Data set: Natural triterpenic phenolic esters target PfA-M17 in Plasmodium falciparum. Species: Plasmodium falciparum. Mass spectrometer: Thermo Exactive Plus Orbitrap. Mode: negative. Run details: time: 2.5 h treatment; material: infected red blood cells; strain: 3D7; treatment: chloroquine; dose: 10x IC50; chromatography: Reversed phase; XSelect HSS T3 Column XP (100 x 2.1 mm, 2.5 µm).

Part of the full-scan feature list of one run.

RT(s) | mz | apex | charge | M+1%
1149 | 380.242 | 2.2e6 | 1 | 24
1149 | 375.248 | 2.2e6 | 1 | 18
1149 | 584.425 | 1.8e6 | 1 | 31
1149 | 543.363 | 1.5e6 | 1 | 34
1149 | 352.188 | 1.5e6 | 1 | 17
1149 | 573.409 | 1.4e6 | 1 | 30
1149 | 627.419 | 1.1e6 | - | -
1149 | 580.394 | 8.6e5 | - | -
1149 | 296.204 | 8.1e5 | - | -
1149 | 265.143 | 7.2e5 | - | -
1149 | 540.399 | 6.9e5 | - | -
1149 | 404.263 | 6.0e5 | - | -
1149 | 554.414 | 5.7e5 | - | -
1149 | 346.202 | 5.2e5 | - | -
1149 | 296.149 | 5.1e5 | - | -
1149 | 346.239 | 4.5e5 | - | -
1149 | 598.441 | 3.8e5 | - | -
1149 | 600.420 | 3.6e5 | - | -
1149 | 566.387 | 3.5e5 | - | -
1149 | 260.149 | 3.2e5 | - | -
1149 | 323.196 | 3.1e5 | - | -
1149 | 370.222 | 1.3e6 | - | -
1149 | 279.206 | 1.2e6 | - | -
1149 | 591.399 | 9.0e5 | - | -
1149 | 327.180 | 8.1e5 | - | -
1149 | 387.285 | 7.8e5 | - | -
1149 | 556.430 | 7.2e5 | - | -
1149 | 303.227 | 5.5e5 | - | -
1149 | 622.440 | 4.8e5 | - | -
1149 | 348.216 | 3.2e5 | - | -
1150 | 585.410 | 6.0e5 | - | -
1150 | 650.434 | 4.2e5 | - | -
1150 | 351.263 | 2.5e6 | 1 | 19
1150 | 355.222 | 2.3e6 | 1 | 18
1150 | 313.212 | 2.2e6 | 1 | 17
1150 | 612.419 | 1.9e6 | 1 | 37
1150 | 407.253 | 1.5e6 | 1 | 28
1150 | 577.383 | 1.4e6 | 1 | 28
1150 | 251.175 | 9.6e5 | - | -
1150 | 372.218 | 9.5e5 | - | -
